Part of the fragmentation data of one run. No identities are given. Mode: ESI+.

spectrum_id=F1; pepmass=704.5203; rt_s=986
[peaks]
55.0550,"18.8"
57.0706,"60.0"
67.0548,"46.4"
69.0705,"57.0"
71.0862,"58.6"
81.0703,"73.5"
83.0860,"63.2"
85.1016,"40.5"
93.0702,"18.5"
95.0859,"100.0"
97.1015,"38.2"
107.0857,"18.0"
109.1013,"43.2"
111.1170,"12.3"
121.1012,"28.5"
123.1167,"21.7"
135.1166,"30.2"
137.1323,"10.5"
149.1323,"13.1"
184.0729,"58.5"
294.2783,"15.0"
563.5016,"11.2"
//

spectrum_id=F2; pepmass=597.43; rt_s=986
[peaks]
276.2676,"4.4"
277.2710,"1.1"
278.2825,"0.5"
435.3799,"5.6"
436.3832,"1.6"
437.3945,"1.0"
555.3373,"0.5"
597.4326,"100.0"
//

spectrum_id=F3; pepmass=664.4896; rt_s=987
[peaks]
55.0549,"7.8"
57.0706,"83.7"
67.0548,"27.3"
69.0705,"32.3"
71.0862,"94.0"
81.0703,"61.6"
83.0860,"38.3"
85.1016,"61.6"
95.0859,"100.0"
97.1015,"27.6"
109.1013,"48.9"
111.1170,"13.4"
123.1168,"25.7"
137.1323,"9.3"
211.2055,"10.0"
254.2471,"14.6"
383.1395,"10.3"
439.2017,"21.2"
440.2044,"7.2"
495.2643,"21.2"
496.2677,"9.5"
523.4712,"16.2"
//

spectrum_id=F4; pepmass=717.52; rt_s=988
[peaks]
149.1322,"4.6"
239.2363,"10.0"
247.2414,"4.1"
265.2517,"11.9"
308.2937,"7.9"
313.2727,"4.5"
339.2882,"4.1"
575.5023,"6.8"
576.5065,"4.0"
577.5177,"100.0"
578.5209,"12.5"
//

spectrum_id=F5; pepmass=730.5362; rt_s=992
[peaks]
55.0550,"13.1"
57.0706,"12.6"
67.0549,"29.6"
69.0705,"42.7"
71.0862,"9.8"
79.0548,"6.6"
81.0703,"46.7"
83.0860,"36.6"
85.1016,"7.2"
86.0969,"12.2"
93.0703,"14.1"
95.0859,"57.0"
97.1015,"29.3"
107.0857,"12.3"
109.1013,"27.4"
111.1169,"10.1"
121.1012,"24.0"
123.1168,"10.0"
135.1166,"22.4"
149.1322,"10.2"
184.0730,"100.0"
589.5197,"6.2"
//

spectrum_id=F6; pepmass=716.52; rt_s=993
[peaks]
149.1322,"5.3"
237.2204,"4.6"
239.2363,"8.2"
247.2414,"5.3"
265.2518,"14.4"
308.2939,"7.5"
311.2573,"3.1"
313.2726,"4.1"
339.2884,"5.4"
575.5024,"29.7"
576.5057,"14.4"
577.5176,"100.0"
//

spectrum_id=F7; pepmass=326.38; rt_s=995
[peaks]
71.0862,"1.9"
81.0704,"1.5"
83.0859,"1.4"
89.0602,"1.5"
95.0859,"2.4"
97.1015,"1.5"
98.9845,"44.2"
109.1013,"1.7"
116.9949,"1.7"
174.9918,"5.4"
326.3772,"100.0"
//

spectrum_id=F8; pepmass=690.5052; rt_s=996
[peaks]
55.0550,"15.9"
57.0706,"66.1"
67.0549,"42.9"
69.0705,"61.0"
71.0862,"70.0"
81.0703,"78.3"
83.0860,"60.7"
85.1016,"46.5"
93.0703,"17.6"
95.0859,"100.0"
97.1015,"44.9"
107.0858,"15.8"
109.1014,"47.2"
111.1170,"14.6"
121.1013,"36.3"
123.1169,"27.1"
135.1166,"28.6"
137.1323,"12.0"
149.1323,"13.0"
237.2205,"11.8"
280.2625,"13.8"
549.4874,"14.5"
//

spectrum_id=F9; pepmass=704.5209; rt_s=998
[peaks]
55.0551,"15.0"
57.0707,"56.4"
67.0549,"43.8"
69.0706,"53.0"
71.0863,"52.8"
81.0704,"75.4"
83.0861,"64.6"
85.1017,"38.3"
93.0703,"18.3"
95.0860,"100.0"
97.1016,"35.3"
107.0859,"13.5"
109.1015,"48.0"
111.1170,"10.2"
121.1014,"30.4"
123.1169,"18.7"
135.1168,"27.7"
137.1323,"10.2"
149.1326,"12.8"
184.0732,"68.8"
294.2788,"12.3"
563.5054,"12.4"
//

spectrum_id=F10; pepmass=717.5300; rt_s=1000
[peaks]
149.1324,"4.0"
239.2366,"9.3"
247.2417,"4.3"
265.2522,"12.5"
308.2944,"7.5"
313.2733,"4.5"
339.2892,"4.1"
575.5036,"7.2"
576.5072,"4.0"
577.5187,"100.0"
578.5218,"13.7"
//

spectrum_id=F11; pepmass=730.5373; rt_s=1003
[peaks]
55.0550,"13.4"
57.0706,"13.9"
67.0549,"29.0"
69.0705,"42.7"
71.0862,"10.4"
79.0548,"7.4"
81.0704,"45.2"
83.0860,"40.5"
85.1017,"8.2"
86.0969,"13.3"
93.0703,"13.1"
95.0859,"60.7"
97.1015,"31.6"
107.0858,"12.2"
109.1014,"28.8"
111.1170,"9.7"
121.1013,"25.6"
123.1169,"10.4"
135.1167,"20.9"
149.1324,"10.0"
184.0731,"100.0"
589.5174,"5.8"
//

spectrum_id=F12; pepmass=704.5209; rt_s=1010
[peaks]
55.0550,"16.8"
57.0706,"54.3"
67.0549,"43.0"
69.0705,"55.4"
71.0862,"52.1"
81.0703,"71.2"
83.0860,"60.3"
85.1016,"37.6"
93.0703,"18.3"
95.0859,"100.0"
97.1015,"36.5"
107.0858,"15.2"
109.1014,"48.7"
111.1170,"11.3"
121.1012,"28.7"
123.1169,"20.9"
135.1167,"24.2"
137.1322,"9.8"
149.1322,"11.8"
184.0730,"63.6"
294.2784,"12.3"
563.5029,"13.5"
//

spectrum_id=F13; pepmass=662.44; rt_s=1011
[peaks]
147.1165,"6.8"
165.1271,"5.5"
208.1692,"7.7"
211.2052,"6.2"
226.1797,"3.6"
239.2361,"3.8"
265.2518,"5.0"
339.2883,"4.1"
380.1825,"3.9"
383.1400,"6.0"
439.2022,"34.5"
495.2648,"100.0"
496.2681,"9.8"
521.4167,"38.3"
522.4202,"15.0"
523.4716,"41.8"
551.3276,"20.5"
//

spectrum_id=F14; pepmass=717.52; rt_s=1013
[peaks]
149.1323,"4.0"
239.2363,"9.0"
247.2415,"4.5"
265.2518,"11.9"
308.2939,"7.7"
313.2728,"4.3"
339.2887,"4.7"
575.5028,"8.0"
576.5061,"4.2"
577.5179,"100.0"
578.5211,"12.2"
//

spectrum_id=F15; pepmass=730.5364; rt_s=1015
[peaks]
55.0550,"11.7"
57.0706,"12.4"
67.0549,"24.9"
69.0705,"37.4"
71.0861,"9.5"
79.0547,"6.2"
81.0703,"39.7"
83.0860,"35.4"
85.1015,"6.7"
86.0968,"11.5"
93.0703,"12.1"
95.0859,"57.0"
97.1015,"25.1"
107.0857,"10.6"
109.1013,"26.6"
111.1169,"8.9"
121.1012,"21.8"
123.1168,"10.0"
124.9998,"6.1"
135.1166,"18.3"
149.1323,"10.2"
184.0730,"100.0"
//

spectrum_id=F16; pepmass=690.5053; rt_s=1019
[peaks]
55.0550,"18.9"
57.0706,"74.3"
67.0549,"53.8"
69.0705,"67.5"
71.0862,"74.4"
79.0547,"11.3"
81.0704,"83.3"
83.0860,"70.2"
85.1016,"47.8"
93.0703,"19.0"
95.0859,"100.0"
97.1015,"47.5"
107.0857,"14.8"
109.1014,"55.3"
111.1170,"19.8"
121.1013,"41.9"
123.1169,"27.5"
135.1168,"36.0"
137.1323,"16.4"
149.1322,"9.7"
280.2631,"17.1"
549.4871,"18.4"
//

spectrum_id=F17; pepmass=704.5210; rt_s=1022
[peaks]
55.0550,"17.0"
57.0706,"61.4"
67.0549,"46.3"
69.0706,"57.8"
71.0862,"58.6"
81.0704,"78.0"
83.0860,"62.5"
85.1016,"44.5"
93.0704,"19.4"
95.0859,"100.0"
97.1016,"41.1"
107.0858,"14.2"
109.1014,"48.8"
111.1170,"11.7"
121.1012,"30.7"
123.1169,"21.5"
135.1167,"25.8"
137.1324,"10.8"
149.1324,"12.0"
184.0730,"67.8"
294.2780,"15.8"
563.5032,"14.4"
//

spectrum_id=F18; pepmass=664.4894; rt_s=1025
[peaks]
55.0549,"10.0"
57.0706,"90.5"
67.0548,"32.9"
69.0705,"34.7"
71.0861,"93.7"
81.0703,"62.4"
83.0859,"35.5"
85.1016,"58.1"
95.0858,"100.0"
97.1015,"27.3"
109.1013,"47.9"
111.1169,"14.3"
123.1168,"25.5"
137.1322,"11.8"
211.2050,"11.2"
254.2471,"15.3"
383.1397,"20.2"
439.2020,"44.6"
440.2055,"16.6"
495.2643,"40.1"
496.2673,"19.3"
523.4703,"15.1"
//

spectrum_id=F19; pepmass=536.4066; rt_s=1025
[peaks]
59.0611,"4.7"
60.0815,"4.7"
86.0969,"11.5"
101.0712,"15.4"
104.1072,"100.0"
105.1105,"5.3"
124.9998,"7.7"
184.0730,"19.0"
264.2679,"11.0"
//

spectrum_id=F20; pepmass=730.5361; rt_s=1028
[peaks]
55.0550,"13.0"
57.0706,"12.2"
67.0549,"28.5"
69.0705,"40.7"
71.0862,"9.0"
79.0546,"7.1"
81.0704,"41.4"
83.0860,"37.9"
85.1016,"7.8"
86.0969,"13.8"
93.0703,"13.0"
95.0859,"55.8"
97.1015,"27.1"
107.0857,"12.6"
109.1014,"28.7"
111.1170,"9.9"
121.1012,"22.9"
123.1168,"9.4"
135.1167,"19.5"
149.1322,"10.1"
184.0730,"100.0"
589.5183,"5.6"
//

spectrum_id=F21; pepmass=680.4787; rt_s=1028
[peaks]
57.0706,"6.0"
115.0867,"3.2"
383.1393,"13.5"
439.2019,"52.1"
440.2054,"14.7"
495.2645,"100.0"
496.2679,"32.5"
551.3270,"11.4"
552.3313,"4.8"
//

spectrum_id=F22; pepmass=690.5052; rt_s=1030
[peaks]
55.0550,"18.6"
57.0706,"68.3"
67.0549,"45.5"
69.0705,"59.7"
71.0862,"70.3"
81.0704,"81.1"
83.0860,"68.5"
85.1016,"48.4"
93.0704,"18.4"
95.0859,"100.0"
97.1015,"45.9"
107.0858,"13.5"
109.1014,"47.1"
111.1170,"16.7"
121.1012,"37.7"
123.1169,"27.2"
135.1167,"30.5"
137.1324,"15.2"
149.1323,"10.4"
237.2205,"10.8"
280.2627,"15.2"
549.4870,"17.8"
//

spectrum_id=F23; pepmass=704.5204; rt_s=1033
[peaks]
55.0550,"17.8"
57.0706,"57.5"
67.0549,"43.7"
69.0705,"57.8"
71.0862,"60.9"
79.0547,"10.7"
81.0704,"83.2"
83.0860,"63.1"
85.1016,"40.6"
93.0702,"21.3"
95.0859,"100.0"
97.1015,"39.8"
107.0857,"15.2"
109.1013,"56.1"
111.1170,"13.2"
121.1012,"30.1"
123.1168,"19.2"
135.1167,"26.3"
149.1322,"12.6"
184.0730,"73.0"
294.2786,"11.6"
563.5028,"14.6"
//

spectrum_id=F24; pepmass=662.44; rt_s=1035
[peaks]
147.1166,"3.8"
165.1270,"3.4"
208.1692,"4.4"
211.2050,"3.1"
265.2517,"3.4"
383.1397,"6.1"
439.2021,"34.1"
440.2057,"3.0"
495.2648,"100.0"
496.2679,"9.9"
521.4173,"27.4"
522.4205,"10.1"
523.4717,"27.2"
551.3275,"20.7"
//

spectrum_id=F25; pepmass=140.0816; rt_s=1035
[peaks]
58.0295,"3.3"
59.0611,"3.6"
95.0859,"3.4"
97.0764,"4.6"
98.0716,"17.5"
98.9845,"21.7"
99.0556,"8.2"
99.0919,"4.5"
100.0760,"100.0"
122.0713,"8.4"
138.1022,"14.1"
140.0813,"19.6"
//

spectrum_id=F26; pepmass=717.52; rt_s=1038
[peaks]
149.1323,"4.3"
239.2362,"9.2"
247.2415,"4.4"
265.2519,"13.4"
308.2939,"7.6"
313.2730,"4.3"
339.2891,"4.1"
575.5029,"8.1"
576.5070,"4.3"
577.5179,"100.0"
578.5212,"13.2"
//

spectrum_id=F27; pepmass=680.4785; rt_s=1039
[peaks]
57.0707,"6.3"
383.1395,"13.6"
439.2021,"55.1"
440.2054,"13.7"
495.2647,"100.0"
496.2679,"33.7"
551.3274,"12.4"
552.3323,"4.7"
//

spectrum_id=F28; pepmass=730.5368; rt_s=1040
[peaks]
55.0550,"13.4"
57.0706,"11.8"
67.0549,"26.7"
69.0705,"36.2"
71.0862,"9.5"
79.0547,"7.0"
81.0704,"42.5"
83.0860,"36.2"
85.1016,"7.6"
86.0969,"11.9"
93.0703,"12.5"
95.0859,"55.7"
97.1015,"25.5"
107.0857,"11.3"
109.1014,"26.1"
111.1170,"9.5"
121.1012,"23.4"
123.1168,"10.2"
135.1167,"19.8"
149.1323,"10.6"
184.0730,"100.0"
310.3095,"5.8"
//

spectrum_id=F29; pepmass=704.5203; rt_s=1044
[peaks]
55.0550,"18.9"
57.0706,"59.8"
67.0549,"47.8"
69.0705,"55.0"
71.0862,"57.8"
79.0547,"12.7"
81.0704,"77.1"
83.0860,"62.9"
85.1016,"33.0"
93.0702,"22.7"
95.0859,"100.0"
97.1015,"40.3"
107.0858,"15.9"
109.1014,"48.2"
111.1168,"11.7"
121.1012,"33.3"
123.1169,"20.3"
135.1167,"29.8"
149.1323,"15.8"
184.0731,"77.1"
294.2787,"13.2"
563.5022,"13.0"
//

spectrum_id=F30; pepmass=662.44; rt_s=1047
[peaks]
147.1164,"3.0"
208.1691,"4.3"
383.1398,"6.4"
439.2023,"34.4"
440.2037,"3.2"
495.2648,"100.0"
496.2682,"11.0"
521.4174,"20.8"
522.4211,"8.0"
523.4718,"20.0"
551.3275,"20.1"
//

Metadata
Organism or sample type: Nostoc punctiforme
MS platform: Q Exactive
Preparation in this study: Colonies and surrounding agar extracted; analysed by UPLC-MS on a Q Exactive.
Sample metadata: genotype: pks2 knockout; strain: ATCC 29133 (PCC 73102); extract: colony and surrounding agar; medium: BG110 agar (no nitrogen)
Project: Nostoc punctiforme ATCC 29133
